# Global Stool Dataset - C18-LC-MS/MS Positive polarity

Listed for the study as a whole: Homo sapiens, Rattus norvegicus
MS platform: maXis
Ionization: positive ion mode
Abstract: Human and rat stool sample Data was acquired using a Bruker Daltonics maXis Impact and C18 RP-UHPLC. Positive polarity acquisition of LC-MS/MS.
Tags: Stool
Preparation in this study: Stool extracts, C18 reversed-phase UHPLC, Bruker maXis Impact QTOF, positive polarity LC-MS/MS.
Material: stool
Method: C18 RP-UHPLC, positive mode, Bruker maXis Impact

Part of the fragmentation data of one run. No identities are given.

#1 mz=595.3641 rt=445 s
124.0787 [3]
126.0945 [1]
166.0897 [1]
180.1065 [100]
181.1091 [12]
303.1771 [22]
304.1799 [5]
305.1914 [4]
345.1882 [3]
346.1926 [1]
470.2759 [5]
471.2784 [2]

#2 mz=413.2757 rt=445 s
123.0848 [7]
133.1046 [8]
143.0875 [7]
145.1023 [11]
159.1198 [6]
161.1387 [7]
169.1306 [9]
171.1189 [8]
175.0970 [6]
189.1618 [7]
199.1543 [11]
215.1431 [7]
271.2076 [9]
413.2743 [100]

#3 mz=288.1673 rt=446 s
112.0783 [1]
117.0741 [1]
131.0523 [2]
135.0482 [100]
136.0509 [9]
138.0951 [30]
139.0979 [3]
140.1086 [1]
145.0675 [1]
152.1109 [3]
153.1181 [2]
161.0630 [3]
175.0791 [1]
288.1673 [28]

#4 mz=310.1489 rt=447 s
93.0711 [19]
107.0499 [12]
121.0707 [19]
141.0714 [14]
143.0901 [10]
147.1207 [12]
149.0613 [12]
149.1383 [12]
151.0671 [9]
163.0979 [9]
186.0942 [9]
225.1149 [13]
232.1478 [9]
310.1480 [100]

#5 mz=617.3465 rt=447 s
148.0766 [15]
180.1060 [20]
181.1090 [4]
202.0882 [62]
203.0923 [6]
288.1690 [4]
313.1608 [11]
315.1757 [100]
316.1774 [13]
325.1595 [5]
327.1752 [33]
328.1772 [5]
349.1516 [4]
617.3408 [4]

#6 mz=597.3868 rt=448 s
120.0844 [2]
121.0926 [1]
126.0953 [6]
138.0955 [3]
162.0952 [1]
180.1108 [100]
181.1107 [44]
182.1124 [3]
303.1790 [3]
305.1959 [24]
306.1980 [4]
310.1503 [7]
311.1542 [1]

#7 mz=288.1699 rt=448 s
105.0371 [1]
112.0789 [1]
131.0526 [1]
135.0489 [100]
136.0515 [9]
138.0956 [30]
139.0987 [3]
145.0686 [1]
152.1107 [2]
153.1178 [2]
161.0635 [3]
175.0802 [1]
288.1681 [30]

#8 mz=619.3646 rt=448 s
148.0770 [13]
180.1062 [18]
181.1085 [2]
202.0890 [60]
203.0922 [8]
315.1771 [100]
316.1796 [19]
317.1826 [3]
327.1778 [33]
328.1797 [6]
349.1526 [4]
367.1642 [3]
510.2437 [4]
619.3640 [17]

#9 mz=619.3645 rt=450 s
148.0778 [15]
180.1063 [19]
181.1094 [3]
202.0894 [67]
203.0918 [8]
283.1863 [2]
315.1768 [100]
316.1799 [21]
317.1812 [3]
327.1779 [31]
328.1789 [6]
349.1515 [3]
367.1627 [2]
619.3660 [18]

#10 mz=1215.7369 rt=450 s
155.0745 [2]
202.0895 [8]
313.1565 [1]
315.1774 [49]
316.1793 [7]
317.1798 [1]
327.1772 [22]
328.1797 [4]
617.3472 [4]
618.3549 [2]
619.3650 [100]
620.3680 [43]
621.3710 [8]
622.3737 [1]

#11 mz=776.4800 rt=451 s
126.0942 [1]
155.0759 [1]
180.1061 [100]
181.1092 [13]
182.1112 [1]
303.1781 [6]
304.1783 [2]
305.1929 [12]
306.1944 [3]
359.2054 [23]
360.2101 [5]
484.2931 [85]
485.2964 [31]
486.2967 [6]

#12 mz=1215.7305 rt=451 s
155.0745 [5]
173.0829 [2]
202.0888 [7]
305.1911 [2]
315.1755 [51]
316.1794 [10]
327.1755 [19]
328.1794 [4]
617.3419 [4]
619.3642 [100]
620.3645 [42]
621.3661 [9]
637.3582 [3]
638.3583 [2]

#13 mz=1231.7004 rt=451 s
141.0544 [9]
155.0730 [36]
173.0828 [15]
349.1522 [15]
367.1630 [15]
456.2305 [21]
457.2317 [9]
510.2395 [67]
511.2433 [19]
633.3223 [8]
635.3286 [100]
636.3336 [49]
637.3324 [12]
1231.6952 [49]

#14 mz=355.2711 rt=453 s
105.0720 [61]
107.0877 [43]
119.0881 [60]
121.1025 [41]
133.1043 [100]
135.1198 [61]
145.1038 [48]
147.1192 [95]
149.1349 [50]
161.1342 [63]
163.1518 [41]
173.1352 [45]
201.1649 [42]
247.1714 [43]

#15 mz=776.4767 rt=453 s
126.0936 [2]
155.0727 [2]
180.1056 [100]
181.1086 [10]
303.1755 [6]
305.1920 [12]
306.1970 [4]
355.2698 [1]
359.2037 [21]
360.2064 [5]
470.2769 [2]
484.2921 [77]
485.2935 [26]
486.2974 [6]

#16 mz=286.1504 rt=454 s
115.0572 [24]
131.0524 [7]
135.0474 [42]
136.0500 [4]
143.0525 [24]
151.1027 [4]
159.0476 [8]
161.0633 [5]
171.0477 [21]
172.0512 [3]
173.0630 [9]
201.0593 [100]
202.0626 [14]
286.1499 [12]

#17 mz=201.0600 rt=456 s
103.0556 [4]
115.0574 [100]
116.0618 [15]
121.0284 [3]
143.0532 [34]
144.0535 [3]
155.0556 [4]
159.0475 [8]
171.0475 [19]
172.0523 [4]
173.0654 [4]
174.0614 [4]
175.0451 [3]
201.0596 [13]

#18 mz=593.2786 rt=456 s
180.1064 [30]
286.1512 [1]
303.1797 [1]
305.1246 [2]
308.1344 [100]
309.1373 [19]
310.1465 [7]
314.1291 [2]
326.1447 [10]
327.1460 [2]
348.1236 [1]
447.6974 [1]
456.7049 [1]
457.2029 [2]

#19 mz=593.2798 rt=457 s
180.1067 [27]
286.1532 [2]
303.1771 [2]
305.1263 [2]
305.1950 [2]
308.1346 [100]
309.1371 [19]
310.1445 [5]
314.1313 [2]
326.1452 [11]
327.1490 [3]
348.1235 [2]
447.6882 [1]
456.7047 [3]

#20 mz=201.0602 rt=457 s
89.0401 [1]
103.0575 [3]
114.0503 [1]
115.0580 [100]
116.0615 [9]
117.0709 [2]
135.0493 [3]
143.0531 [25]
144.0561 [5]
159.0492 [6]
171.0486 [11]
172.0531 [4]
173.0650 [3]
201.0602 [17]

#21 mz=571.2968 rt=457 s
112.0793 [8]
135.0484 [34]
136.0511 [3]
143.0530 [6]
151.1029 [4]
171.0486 [7]
173.0642 [7]
201.0629 [99]
202.0638 [36]
203.0673 [4]
286.1612 [100]
286.7239 [41]
287.1578 [100]
288.1574 [15]

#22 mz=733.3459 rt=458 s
286.1511 [22]
305.1266 [18]
314.1294 [13]
323.1386 [7]
348.1199 [9]
447.6970 [34]
448.2002 [31]
448.7021 [16]
456.7035 [100]
457.2055 [73]
457.7098 [25]
458.2118 [9]
590.2762 [15]
733.3524 [15]

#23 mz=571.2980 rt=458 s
112.0796 [9]
115.0578 [3]
135.0488 [33]
143.0534 [5]
151.1032 [4]
171.0491 [7]
173.0649 [7]
201.0634 [99]
202.0645 [34]
203.0683 [4]
286.1625 [100]
286.7236 [37]
287.1586 [100]
288.1584 [15]

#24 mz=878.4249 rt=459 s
308.1394 [100]
308.7111 [2]
309.1393 [34]
310.1416 [4]
326.1469 [18]
327.1496 [4]
447.7003 [2]
448.2024 [1]
456.7061 [4]
457.2071 [3]
590.2727 [2]
590.7747 [2]
593.2817 [4]
594.2833 [2]

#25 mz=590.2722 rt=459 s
213.0616 [2]
286.1496 [2]
305.1266 [4]
308.1356 [100]
309.1366 [11]
312.0996 [2]
314.1320 [3]
326.1460 [13]
330.1112 [2]
348.1223 [3]
447.6973 [4]
448.2009 [3]
456.7064 [6]
457.2065 [5]

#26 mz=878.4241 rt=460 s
308.1392 [100]
308.7107 [2]
309.1390 [30]
310.1418 [4]
326.1467 [16]
327.1498 [3]
447.6996 [1]
456.7060 [4]
457.2069 [3]
457.7097 [1]
590.2726 [1]
590.7751 [1]
593.2813 [3]
594.2853 [1]

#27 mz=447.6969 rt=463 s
135.0474 [44]
151.0793 [56]
160.0779 [32]
191.1174 [40]
201.0573 [58]
205.1231 [45]
213.0583 [49]
286.1534 [36]
305.1246 [48]
312.0974 [33]
314.1400 [48]
330.1146 [55]
331.1039 [42]
348.1215 [100]

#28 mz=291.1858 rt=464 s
103.0578 [18]
112.0788 [63]
131.0529 [67]
132.0567 [8]
133.0681 [15]
135.0474 [34]
136.0500 [8]
147.0838 [20]
161.0636 [80]
162.0691 [11]
168.1422 [100]
169.1458 [9]
205.0908 [26]
291.1864 [16]

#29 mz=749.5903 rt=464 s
161.1370 [4]
175.1527 [5]
180.1068 [11]
181.1281 [4]
195.1412 [5]
243.2139 [4]
261.1908 [5]
286.1512 [15]
321.2683 [5]
339.2764 [9]
357.2885 [100]
358.2903 [25]
359.2934 [5]
456.2613 [5]

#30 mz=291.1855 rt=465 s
103.0578 [14]
112.0788 [80]
131.0527 [93]
132.0560 [13]
133.0676 [19]
135.0471 [53]
136.0519 [14]
147.0840 [31]
161.0639 [79]
168.1423 [100]
169.1470 [15]
203.0643 [14]
205.0906 [33]
291.1855 [17]

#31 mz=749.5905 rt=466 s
164.0746 [10]
180.1050 [35]
195.1430 [9]
201.0546 [7]
201.1688 [8]
215.1809 [7]
286.1508 [16]
305.1930 [6]
331.1690 [9]
339.2771 [10]
357.2871 [100]
358.2924 [33]
456.2581 [12]
457.2610 [7]

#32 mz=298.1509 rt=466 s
103.0576 [11]
115.0577 [6]
124.0794 [5]
131.0519 [17]
141.0734 [100]
142.0766 [11]
150.0951 [5]
161.0633 [5]
169.0689 [87]
170.0707 [12]
197.0639 [28]
198.0669 [5]
199.0796 [25]
227.0751 [41]

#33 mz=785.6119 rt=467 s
135.1199 [5]
147.1205 [3]
161.1353 [3]
235.1744 [2]
247.1751 [3]
261.1900 [3]
321.2647 [3]
339.2765 [17]
340.2791 [5]
357.2880 [100]
358.2908 [29]
359.2932 [4]
375.2980 [10]
376.3028 [3]

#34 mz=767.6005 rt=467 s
135.1202 [6]
161.1335 [5]
180.1070 [4]
243.2184 [4]
247.1728 [4]
261.1883 [4]
275.2048 [5]
286.1501 [8]
321.2660 [5]
339.2742 [21]
357.2868 [100]
358.2899 [31]
359.2910 [6]
375.2977 [9]

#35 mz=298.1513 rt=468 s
103.0574 [11]
115.0569 [7]
124.0777 [4]
131.0526 [21]
141.0738 [100]
142.0762 [12]
161.0638 [7]
169.0688 [100]
170.0722 [13]
197.0641 [27]
198.0676 [6]
199.0794 [21]
227.0755 [30]
228.0787 [6]

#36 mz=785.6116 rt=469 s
135.1197 [5]
149.1348 [4]
161.1365 [4]
215.1837 [4]
221.1583 [3]
321.2650 [3]
339.2762 [14]
340.2809 [4]
355.2700 [4]
357.2879 [100]
358.2905 [30]
359.2909 [3]
373.2811 [4]
375.2972 [8]

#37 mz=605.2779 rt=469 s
155.0792 [25]
180.1034 [17]
286.1532 [37]
287.1451 [14]
308.1334 [64]
309.1350 [19]
310.1473 [18]
320.1339 [100]
321.1360 [28]
321.1950 [13]
322.1167 [13]
324.1021 [16]
338.1384 [14]
480.1368 [21]

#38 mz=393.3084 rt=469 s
145.1046 [56]
147.1199 [17]
149.1357 [27]
159.1202 [20]
199.1527 [25]
201.1689 [18]
213.1682 [18]
215.1830 [29]
309.2660 [100]
310.2687 [30]
327.2775 [17]
337.2586 [28]
355.2713 [66]
356.2737 [25]

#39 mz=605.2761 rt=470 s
201.0602 [26]
286.1512 [25]
308.1348 [63]
309.2679 [23]
310.1527 [20]
320.1310 [100]
321.1337 [22]
392.2545 [47]
401.2588 [54]
401.7666 [44]
402.2677 [21]
410.2626 [46]
410.7659 [23]
447.2588 [21]

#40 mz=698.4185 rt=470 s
180.1054 [1]
201.0582 [1]
286.1508 [2]
308.1323 [20]
309.1372 [5]
310.1453 [3]
326.1426 [2]
411.2602 [1]
412.2666 [2]
413.2760 [100]
414.2787 [32]
415.2849 [6]
431.2853 [4]
432.2911 [1]

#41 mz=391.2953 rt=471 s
145.1045 [60]
147.1201 [17]
149.1357 [23]
159.1200 [13]
161.1359 [13]
199.1521 [23]
201.1676 [17]
213.1679 [19]
215.1834 [21]
227.1838 [12]
309.2650 [100]
310.2678 [17]
337.2597 [20]
355.2712 [48]

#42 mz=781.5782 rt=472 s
145.1042 [4]
245.1590 [3]
309.2651 [54]
310.2676 [12]
337.2603 [17]
338.2628 [5]
355.2719 [87]
356.2742 [17]
357.2771 [3]
373.2831 [100]
374.2853 [19]
375.2884 [3]
391.2939 [43]
392.2967 [9]

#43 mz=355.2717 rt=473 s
107.0880 [52]
119.0887 [41]
133.1051 [35]
135.1192 [38]
145.1045 [100]
147.1196 [47]
149.1342 [38]
159.1207 [32]
161.1342 [52]
201.1698 [31]
215.1809 [37]
261.1872 [32]
309.2653 [67]
355.2664 [42]

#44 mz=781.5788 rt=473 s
145.1043 [6]
215.1840 [4]
309.2648 [68]
310.2677 [16]
327.2747 [5]
337.2589 [24]
338.2628 [7]
355.2713 [88]
356.2741 [21]
357.2788 [5]
373.2822 [100]
374.2852 [31]
391.2924 [43]
392.2964 [12]

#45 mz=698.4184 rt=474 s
180.1022 [2]
286.1505 [4]
308.1333 [15]
309.1360 [6]
310.1448 [1]
326.1424 [1]
411.2722 [1]
413.2751 [100]
414.2782 [32]
415.2802 [6]
416.2863 [1]
431.2854 [5]
432.2913 [2]

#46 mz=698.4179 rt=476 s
180.1064 [2]
201.0663 [1]
286.1517 [3]
308.1313 [15]
309.1327 [4]
326.1463 [2]
411.2605 [2]
413.2750 [100]
414.2787 [29]
414.3492 [2]
415.2815 [6]
416.2835 [2]
431.2869 [3]
432.2914 [2]

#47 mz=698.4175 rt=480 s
180.1079 [2]
286.1495 [3]
307.2299 [1]
308.1320 [19]
309.1341 [5]
309.2342 [1]
326.1385 [1]
411.2601 [100]
412.2641 [30]
413.2755 [44]
414.2784 [11]
415.2907 [2]
429.2747 [3]
431.2870 [1]

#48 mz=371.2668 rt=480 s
135.0456 [9]
143.0879 [5]
145.1037 [10]
147.1191 [20]
159.1200 [6]
161.1352 [4]
187.1520 [5]
199.1517 [9]
201.1695 [4]
211.1545 [8]
213.1685 [7]
268.2689 [100]
269.2741 [16]
325.2593 [11]

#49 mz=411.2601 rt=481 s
125.0627 [6]
135.0873 [7]
161.1375 [10]
173.0837 [6]
183.1196 [6]
197.1392 [6]
219.1349 [6]
265.1579 [6]
286.1505 [8]
310.2607 [6]
356.2669 [6]
388.1216 [8]
395.3047 [9]
411.2586 [100]

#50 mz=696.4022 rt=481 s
286.1488 [3]
307.2299 [19]
308.1321 [17]
308.2326 [4]
309.1314 [4]
326.1372 [2]
409.2560 [2]
411.2598 [100]
412.2628 [26]
413.2749 [68]
414.2778 [17]
414.3721 [2]
415.2831 [2]
429.2662 [2]

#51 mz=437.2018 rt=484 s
107.0870 [37]
109.1044 [31]
133.0331 [36]
135.1190 [25]
145.1024 [30]
149.1377 [31]
156.0763 [29]
161.1368 [38]
173.1326 [40]
201.0582 [35]
215.1830 [33]
241.1954 [26]
418.1665 [27]
437.2004 [100]

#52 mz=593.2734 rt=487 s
180.1038 [12]
198.1251 [3]
286.1408 [3]
303.1746 [3]
306.1110 [3]
307.2302 [31]
308.1307 [100]
308.2314 [8]
309.1344 [21]
310.1376 [2]
312.1639 [3]
326.1436 [9]
345.1905 [4]
470.2707 [3]

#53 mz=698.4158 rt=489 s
180.1080 [4]
201.0594 [2]
286.1479 [2]
307.2293 [11]
308.1292 [16]
309.1365 [2]
312.2032 [2]
411.2548 [10]
412.2634 [3]
413.2730 [100]
414.2756 [26]
414.3733 [2]
415.2781 [4]
431.2861 [3]

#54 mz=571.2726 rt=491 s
135.1213 [6]
138.0886 [6]
155.0726 [19]
159.0684 [6]
168.1031 [10]
201.0568 [42]
202.0612 [10]
202.0823 [12]
203.0722 [6]
286.1486 [100]
287.1530 [19]
288.1541 [6]
315.1678 [7]
413.2757 [7]

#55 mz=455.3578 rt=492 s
105.0707 [37]
109.1037 [37]
121.1024 [34]
133.1033 [45]
135.1203 [35]
161.1341 [36]
175.1506 [36]
189.1650 [60]
191.1804 [55]
201.1662 [52]
203.1841 [54]
219.1785 [55]
413.2719 [100]
414.2739 [44]

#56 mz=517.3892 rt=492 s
141.0693 [8]
180.1048 [9]
213.0880 [5]
221.1254 [5]
335.2359 [5]
352.2556 [5]
401.6591 [5]
429.2300 [5]
430.2273 [5]
465.2616 [5]
487.3913 [25]
488.3889 [11]
515.3729 [17]
517.3925 [100]

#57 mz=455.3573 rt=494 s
107.0897 [57]
109.1033 [90]
119.0876 [59]
135.1211 [60]
145.1028 [100]
161.1349 [58]
163.1508 [54]
165.0922 [58]
175.1515 [54]
187.1508 [71]
189.1639 [84]
191.1823 [54]
201.1664 [56]
413.2725 [96]

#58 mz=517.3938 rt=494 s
109.1031 [8]
121.1029 [11]
123.1200 [9]
135.1189 [9]
155.0772 [10]
161.0973 [9]
180.1029 [9]
189.0894 [11]
413.1804 [9]
442.1833 [10]
487.3788 [9]
499.3125 [10]
515.3804 [41]
517.3925 [100]

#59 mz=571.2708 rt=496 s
135.0507 [23]
146.0555 [21]
155.0704 [79]
156.0731 [23]
173.0842 [33]
201.0556 [54]
202.0849 [27]
275.1905 [19]
286.1465 [100]
287.1541 [21]
313.1541 [23]
315.1728 [20]
327.1693 [22]
563.2739 [26]

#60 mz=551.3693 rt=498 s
121.0901 [3]
124.0771 [5]
134.0982 [3]
136.1143 [58]
137.1165 [8]
180.1049 [100]
181.1080 [11]
259.1848 [36]
260.1863 [11]
301.1943 [9]
305.1924 [4]
306.1971 [3]
426.2831 [12]
427.2862 [4]

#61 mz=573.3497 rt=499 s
146.0586 [15]
148.0750 [24]
155.0725 [30]
168.1030 [23]
201.0594 [16]
202.0857 [81]
203.0868 [18]
281.1684 [19]
286.1476 [31]
315.1725 [100]
316.1715 [30]
327.1712 [31]
328.1788 [13]
573.3543 [33]

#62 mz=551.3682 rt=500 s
124.0773 [7]
126.0924 [4]
134.0971 [4]
136.1142 [60]
137.1149 [6]
180.1040 [100]
181.1077 [17]
259.1837 [38]
260.1875 [8]
300.1804 [4]
301.1959 [8]
303.1718 [7]
426.2823 [13]
427.2881 [4]

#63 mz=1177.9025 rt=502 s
195.1405 [2]
339.2732 [11]
340.2762 [3]
357.2881 [100]
358.2886 [66]
359.2903 [6]
375.2957 [42]
376.2984 [9]
393.3058 [4]
767.5932 [4]
768.5956 [3]
785.6072 [26]
786.6075 [17]
787.6096 [3]

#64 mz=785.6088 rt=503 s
195.1401 [6]
215.1818 [6]
221.1567 [4]
229.1975 [4]
243.2135 [5]
247.1719 [4]
275.2039 [4]
321.2620 [5]
339.2733 [17]
340.2761 [4]
357.2881 [100]
358.2883 [65]
359.2899 [6]
375.2951 [7]

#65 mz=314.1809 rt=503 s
103.0565 [36]
104.0595 [2]
112.0782 [3]
131.0516 [100]
132.0544 [10]
135.0454 [9]
138.0931 [22]
139.0955 [2]
153.1158 [2]
161.0621 [28]
162.0652 [3]
187.0774 [4]
201.0926 [3]
314.1791 [10]

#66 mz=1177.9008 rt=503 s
339.2732 [13]
340.2754 [3]
357.2883 [100]
357.9055 [3]
358.2886 [68]
359.2905 [7]
375.2955 [46]
376.2986 [9]
393.3057 [5]
767.5938 [5]
768.5942 [3]
785.6070 [26]
786.6085 [15]
787.6104 [3]

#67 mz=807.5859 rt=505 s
155.0720 [2]
312.1641 [2]
357.2816 [10]
358.2880 [4]
413.2733 [32]
414.2739 [9]
415.2885 [100]
416.2912 [32]
417.2935 [5]
433.2986 [14]
434.3027 [5]
449.2676 [1]
608.4311 [1]
805.5304 [2]

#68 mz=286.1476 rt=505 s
115.0564 [25]
116.0594 [4]
135.0457 [32]
136.0506 [5]
143.0509 [26]
144.0536 [3]
151.1001 [5]
159.0455 [6]
171.0464 [22]
172.0502 [4]
173.0606 [9]
201.0574 [100]
202.0590 [16]
286.1480 [10]

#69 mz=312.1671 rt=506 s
103.0564 [9]
112.0775 [5]
115.0570 [5]
131.0515 [22]
138.0937 [6]
141.0730 [75]
142.0753 [10]
161.0621 [6]
169.0682 [100]
170.0708 [12]
197.0626 [25]
199.0785 [21]
227.0743 [42]
228.0764 [6]

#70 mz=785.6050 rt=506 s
195.1406 [3]
215.1818 [2]
221.1564 [2]
243.2144 [2]
337.2579 [4]
339.2733 [7]
340.2768 [2]
355.2691 [10]
356.2726 [4]
357.2859 [100]
358.2887 [20]
359.2904 [3]
373.2798 [6]
375.2951 [3]

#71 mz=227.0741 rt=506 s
102.0480 [5]
115.0561 [31]
116.0586 [10]
139.0549 [12]
140.0630 [5]
141.0714 [100]
142.0760 [9]
160.0493 [5]
169.0670 [52]
170.0684 [12]
197.0554 [13]
198.0576 [6]
199.0759 [11]
227.0739 [7]

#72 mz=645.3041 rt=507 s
334.1469 [100]
335.1499 [25]
335.2236 [6]
336.1598 [10]
336.2229 [2]
337.1618 [2]

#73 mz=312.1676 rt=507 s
103.0563 [7]
112.0783 [5]
115.0561 [4]
131.0516 [18]
138.0936 [5]
141.0730 [76]
142.0756 [9]
161.0617 [7]
169.0683 [100]
170.0708 [11]
197.0629 [25]
199.0787 [21]
227.0745 [47]
228.0766 [7]

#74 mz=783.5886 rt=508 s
215.1824 [3]
221.1557 [3]
321.2621 [4]
337.2579 [9]
338.2624 [3]
339.2726 [10]
355.2688 [23]
356.2718 [7]
357.2847 [100]
358.2881 [24]
359.2905 [3]
373.2791 [15]
374.2819 [4]
375.2944 [4]

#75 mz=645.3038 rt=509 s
155.0729 [2]
334.1461 [100]
335.1485 [21]
335.2180 [2]
336.1570 [10]
337.1707 [1]
337.2348 [1]
352.1562 [8]
353.1584 [3]

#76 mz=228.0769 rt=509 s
103.0559 [4]
115.0560 [22]
116.0592 [5]
128.0622 [4]
141.0717 [100]
142.0774 [11]
142.1079 [4]
151.0522 [8]
151.0992 [3]
159.0446 [4]
168.0615 [6]
169.0670 [46]
197.0621 [11]
199.0771 [9]

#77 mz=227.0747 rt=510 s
115.0563 [23]
139.0565 [6]
140.0590 [5]
141.0718 [100]
142.0741 [12]
142.1081 [8]
150.0510 [8]
159.0489 [9]
168.0554 [7]
169.0670 [52]
170.0724 [13]
171.0853 [9]
197.0660 [17]
199.0769 [13]

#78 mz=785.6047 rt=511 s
175.1512 [3]
195.1405 [4]
215.1823 [5]
221.1556 [3]
243.2137 [4]
321.2629 [3]
337.2560 [3]
339.2725 [12]
355.2673 [8]
357.2843 [100]
358.2873 [27]
359.2887 [5]
373.2814 [5]
375.2950 [5]

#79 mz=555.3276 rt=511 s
126.0929 [6]
136.1141 [29]
137.1169 [4]
138.0920 [2]
180.1045 [100]
181.1077 [17]
244.1702 [18]
245.1735 [3]
260.1898 [2]
261.1984 [7]
305.1885 [5]
334.1462 [23]
335.1485 [5]
336.1587 [3]

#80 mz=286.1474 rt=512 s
112.0778 [4]
115.0558 [21]
116.0598 [8]
135.0462 [30]
143.0506 [36]
147.1244 [4]
151.1027 [7]
159.0450 [6]
171.0463 [27]
173.0603 [11]
201.0567 [100]
202.0610 [23]
203.0657 [4]
286.1470 [13]

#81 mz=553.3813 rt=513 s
124.0756 [3]
136.1138 [24]
137.1190 [3]
180.1038 [100]
181.1079 [13]
244.1707 [17]
259.1841 [7]
261.1913 [3]
301.1939 [2]
305.1912 [8]
334.1463 [23]
335.1489 [4]
352.1566 [2]
427.2781 [4]

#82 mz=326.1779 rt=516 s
98.0615 [35]
103.0555 [35]
124.0782 [6]
131.0503 [100]
132.0541 [13]
136.0771 [7]
137.0854 [6]
150.0928 [38]
161.0608 [42]
164.1087 [5]
165.1155 [74]
166.1204 [10]
227.1078 [5]
326.1778 [21]

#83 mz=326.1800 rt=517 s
98.0620 [37]
103.0563 [34]
124.0778 [4]
131.0512 [100]
132.0543 [10]
136.0775 [6]
137.0846 [4]
150.0932 [41]
151.0959 [4]
161.0614 [32]
164.1083 [4]
165.1168 [49]
166.1197 [6]
326.1794 [14]

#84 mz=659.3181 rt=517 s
165.1175 [9]
187.0982 [7]
285.1884 [9]
312.1605 [6]
326.1783 [41]
327.1817 [16]
331.1938 [8]
334.1447 [39]
335.1483 [8]
335.2229 [6]
336.1589 [7]
337.2392 [6]
348.1599 [100]
349.1627 [28]

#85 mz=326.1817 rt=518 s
98.0619 [45]
103.0563 [41]
104.0599 [5]
124.0772 [7]
131.0513 [100]
132.0543 [11]
135.0457 [5]
136.0774 [4]
150.0933 [36]
161.0618 [24]
164.1090 [4]
165.1168 [43]
166.1195 [4]
326.1797 [8]

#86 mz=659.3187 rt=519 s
165.1159 [17]
187.0996 [8]
285.1899 [11]
303.1983 [5]
326.1792 [57]
327.1827 [15]
331.1945 [7]
334.1434 [28]
335.1430 [5]
336.1602 [11]
338.1765 [70]
348.1608 [100]
349.1659 [13]
357.2784 [5]

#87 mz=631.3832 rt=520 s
112.0772 [3]
135.0461 [19]
168.1395 [2]
194.1564 [6]
213.0930 [4]
227.0713 [3]
228.0751 [2]
231.1037 [7]
312.1626 [4]
313.1658 [4]
314.1759 [3]
316.1949 [100]
317.1979 [25]
318.2003 [3]

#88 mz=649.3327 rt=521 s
135.0457 [3]
217.0499 [2]
259.0976 [3]
316.1941 [10]
317.1967 [4]
326.1795 [2]
334.1455 [9]
335.1479 [4]
335.2217 [1]
336.1607 [6]
337.1640 [2]
338.1774 [100]
339.1808 [10]
340.1794 [2]

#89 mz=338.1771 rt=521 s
119.0870 [16]
121.1017 [19]
145.0999 [11]
159.1182 [14]
163.1465 [14]
171.1147 [22]
174.1442 [12]
183.1232 [11]
189.1707 [15]
211.1535 [13]
321.2592 [25]
321.3069 [10]
322.3160 [12]
338.1758 [100]

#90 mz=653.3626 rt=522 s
217.0500 [2]
259.0999 [1]
316.1905 [2]
326.1794 [3]
334.1460 [2]
335.1481 [4]
336.1591 [11]
337.1646 [2]
338.1767 [100]
338.3095 [2]
339.1791 [24]
339.2539 [2]
340.1811 [5]
341.2141 [2]

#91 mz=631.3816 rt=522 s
112.0775 [4]
135.0456 [20]
194.1568 [9]
201.0938 [3]
213.0925 [5]
227.0718 [5]
228.0756 [6]
231.1039 [8]
312.1642 [8]
313.1651 [7]
314.1762 [14]
315.1853 [3]
316.1940 [100]
317.1971 [23]
